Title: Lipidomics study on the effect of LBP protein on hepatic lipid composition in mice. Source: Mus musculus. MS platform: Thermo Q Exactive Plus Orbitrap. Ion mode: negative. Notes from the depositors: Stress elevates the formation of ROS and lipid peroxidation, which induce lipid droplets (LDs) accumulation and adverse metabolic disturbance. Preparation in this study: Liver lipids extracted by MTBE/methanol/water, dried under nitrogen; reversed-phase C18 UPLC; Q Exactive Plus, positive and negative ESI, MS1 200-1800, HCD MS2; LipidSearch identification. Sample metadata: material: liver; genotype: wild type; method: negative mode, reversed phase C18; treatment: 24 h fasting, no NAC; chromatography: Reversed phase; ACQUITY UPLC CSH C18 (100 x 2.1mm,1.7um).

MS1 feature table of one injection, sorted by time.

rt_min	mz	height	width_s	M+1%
1.89	384.2545	5.3e5	10	-
1.89	392.2921	4.0e5	10	-
1.89	323.0954	1.9e5	5	-
1.89	634.3335	1.9e5	7	-
1.91	616.3632	8.5e5	14	33
1.91	1059.6652	6.3e5	10	49
1.91	464.2787	6.2e5	12	-
1.91	369.3121	5.4e5	12	-
1.91	431.2651	4.1e5	15	-
1.91	383.3277	3.0e5	9	-
1.91	1022.6294	1.4e5	8	-
1.94	269.2121	6.8e5	22	-
1.94	348.2543	3.4e5	7	-
1.94	997.6244	2.6e5	7	-
1.96	539.2500	8.9e5	9	-
1.96	460.2829	3.4e5	10	-
1.98	404.2805	5.3e5	6	-
1.98	258.9167	3.3e5	9	-
1.98	654.3082	2.8e5	15	-
2.00	540.5620	9.9e5	12	-
2.00	540.1121	7.8e5	9	-
2.00	360.2545	7.6e5	9	-
2.00	442.2966	7.4e5	10	31
2.00	1103.6508	6.1e5	10	-
2.00	437.2675	5.4e5	13	-
2.00	670.2898	4.4e5	12	-
2.00	418.3079	3.8e5	9	-
2.00	457.2810	3.4e5	16	-
2.00	395.3278	3.3e5	9	-
2.02	1442.9428	9.8e5	8	78
2.02	380.2805	9.4e5	10	-
2.02	1557.0092	6.0e5	9	79
2.02	408.2578	3.7e5	8	-
2.04	398.2698	6.8e5	12	-
2.04	378.1506	2.9e5	11	-
2.07	296.2311	8.1e5	24	-
2.09	573.3904	7.8e5	12	34
2.09	1400.8941	4.6e5	6	86
2.09	535.2018	4.2e5	9	-
2.09	1468.9566	3.5e5	8	-
2.11	696.3476	7.7e5	11	42
2.11	634.3334	4.3e5	9	-
2.11	1087.6946	4.0e5	5	-
2.11	1015.5993	3.4e5	6	-
2.13	345.2431	8.5e5	12	38
2.13	324.2545	5.6e5	6	-
2.15	301.2239	8.2e5	10	-
2.15	604.3131	6.1e5	11	-
2.15	1426.9108	3.9e5	5	-
2.17	390.2682	1.1e6	9	25
2.17	578.2205	1.1e6	9	40
2.17	458.2732	9.1e5	9	-
2.17	281.2486	8.1e5	15	27
2.17	489.2781	4.1e5	11	-
2.20	374.2697	1.1e6	9	-
2.20	375.1266	9.6e5	12	25
2.20	722.3638	3.8e5	12	-
2.20	796.2763	3.1e5	9	-
2.20	979.5782	2.6e5	9	-
2.20	630.3290	2.6e5	10	-
2.20	524.3360	2.2e5	12	-
2.24	705.4911	3.8e5	15	-
2.24	492.3094	3.3e5	13	-
2.24	485.3378	1.7e5	11	-
2.24	1041.6148	1.5e5	9	-
2.24	954.5655	1.2e5	7	-
2.24	297.2341	1.1e5	11	-
2.24	201.1127	1.0e5	29	-
2.26	795.2747	5.2e5	13	-
2.26	608.2530	2.4e5	13	-
2.26	399.1271	1.4e5	7	-
2.26	477.1948	1.3e5	8	-
2.29	384.2575	3.6e5	11	-
2.29	321.2435	2.4e5	12	-
2.29	311.2228	1.2e5	36	-
2.29	213.1126	1.1e5	13	-
2.31	368.2804	8.3e5	15	25
2.31	681.4918	4.8e5	9	44
2.31	494.3260	2.2e5	13	-
2.31	508.3034	1.9e5	12	-
2.31	361.1327	1.6e5	10	-
2.31	424.2859	1.6e5	16	-
2.31	325.1111	1.5e5	8	-
2.31	653.4074	1.2e5	9	-
2.31	980.5813	1.2e5	5	-
2.31	961.6268	1.2e5	12	-
2.31	680.4946	9.5e4	9	-
2.33	434.2733	9.5e5	13	35
2.33	526.3512	9.1e5	10	29
2.33	418.2965	7.5e5	12	33
2.33	425.1423	3.7e5	11	36
2.33	614.2702	1.8e5	19	-
2.33	987.6433	1.3e5	10	-
2.33	588.2536	1.3e5	19	-
2.33	357.2839	1.3e5	12	-
2.33	537.3256	1.2e5	11	-
2.35	657.4919	9.6e5	12	47
2.35	655.4219	4.2e5	12	38
2.35	656.4951	2.3e5	12	-
2.35	701.4272	2.1e5	11	53
